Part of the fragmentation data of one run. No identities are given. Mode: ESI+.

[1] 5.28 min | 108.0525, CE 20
m=79.0540 h=100
m=108.0523 h=12

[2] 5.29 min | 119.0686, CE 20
m=47.1313 h=47
m=50.8470 h=50
m=51.8914 h=46
m=55.5570 h=59
m=57.6840 h=47
m=64.0052 h=55
m=66.7454 h=50
m=119.0683 h=100

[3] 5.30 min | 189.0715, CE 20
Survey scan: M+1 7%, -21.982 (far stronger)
m=43.9240 h=6
m=71.0066 h=7
m=84.0584 h=7
m=121.9723 h=12
m=137.0131 h=7
m=142.9816 h=9
m=165.0364 h=7
m=189.0714 h=100

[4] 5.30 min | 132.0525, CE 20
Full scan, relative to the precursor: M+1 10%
m=72.9369 h=4
m=104.0574 h=100

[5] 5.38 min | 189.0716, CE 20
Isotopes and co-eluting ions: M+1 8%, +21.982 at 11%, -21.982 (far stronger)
m=40.0249 h=23
m=49.9555 h=23
m=112.1070 h=27
m=116.9662 h=32
m=121.9723 h=66
m=144.9350 h=28
m=189.0718 h=100

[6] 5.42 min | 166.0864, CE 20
m=120.0806 h=81
m=121.0839 h=100

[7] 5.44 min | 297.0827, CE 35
m=69.0698 h=7
m=73.0466 h=87
m=91.0572 h=100
m=225.0430 h=26
m=227.0223 h=6
m=229.0017 h=7
m=265.0197 h=23
m=266.9990 h=25
m=281.0510 h=42
m=283.0305 h=91
m=284.0332 h=5

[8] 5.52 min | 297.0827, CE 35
m=69.0697 h=5
m=73.0466 h=97
m=75.0261 h=7
m=91.0572 h=100
m=93.0364 h=5
m=120.9949 h=5
m=192.9582 h=5
m=225.0424 h=21
m=265.0198 h=20
m=266.9985 h=32
m=281.0510 h=46
m=283.0302 h=99

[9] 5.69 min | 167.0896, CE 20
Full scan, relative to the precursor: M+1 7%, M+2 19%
m=84.9595 h=17
m=121.0839 h=100

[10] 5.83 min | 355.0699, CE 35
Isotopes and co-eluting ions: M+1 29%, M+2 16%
m=73.0466 h=90
m=74.0462 h=13
m=74.0500 h=9
m=91.0572 h=100
m=92.0567 h=16
m=92.0606 h=11
m=93.0541 h=4
m=269.9781 h=4
m=285.0098 h=12
m=286.0100 h=22
m=287.0066 h=6

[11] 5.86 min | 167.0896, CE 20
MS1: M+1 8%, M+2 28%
m=84.9595 h=31
m=121.0839 h=100
m=149.0447 h=8

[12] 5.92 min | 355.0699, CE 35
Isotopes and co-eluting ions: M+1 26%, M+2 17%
m=73.0466 h=91
m=74.0461 h=14
m=74.0499 h=9
m=75.0434 h=4
m=91.0571 h=100
m=92.0567 h=16
m=92.0604 h=9
m=93.0539 h=5
m=285.0093 h=11
m=286.0096 h=20
m=287.0069 h=5

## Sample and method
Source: Homo sapiens
Acquired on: Thermo Orbitrap Fusion Lumos Tribrid
Study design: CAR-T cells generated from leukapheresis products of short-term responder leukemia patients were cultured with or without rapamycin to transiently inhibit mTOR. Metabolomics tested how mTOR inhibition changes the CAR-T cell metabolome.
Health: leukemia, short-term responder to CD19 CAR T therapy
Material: CAR-T cells
Method: reversed-phase positive mode
Treatment: rapamycin (mTOR inhibitor)
Run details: outcome: Short term responders
Data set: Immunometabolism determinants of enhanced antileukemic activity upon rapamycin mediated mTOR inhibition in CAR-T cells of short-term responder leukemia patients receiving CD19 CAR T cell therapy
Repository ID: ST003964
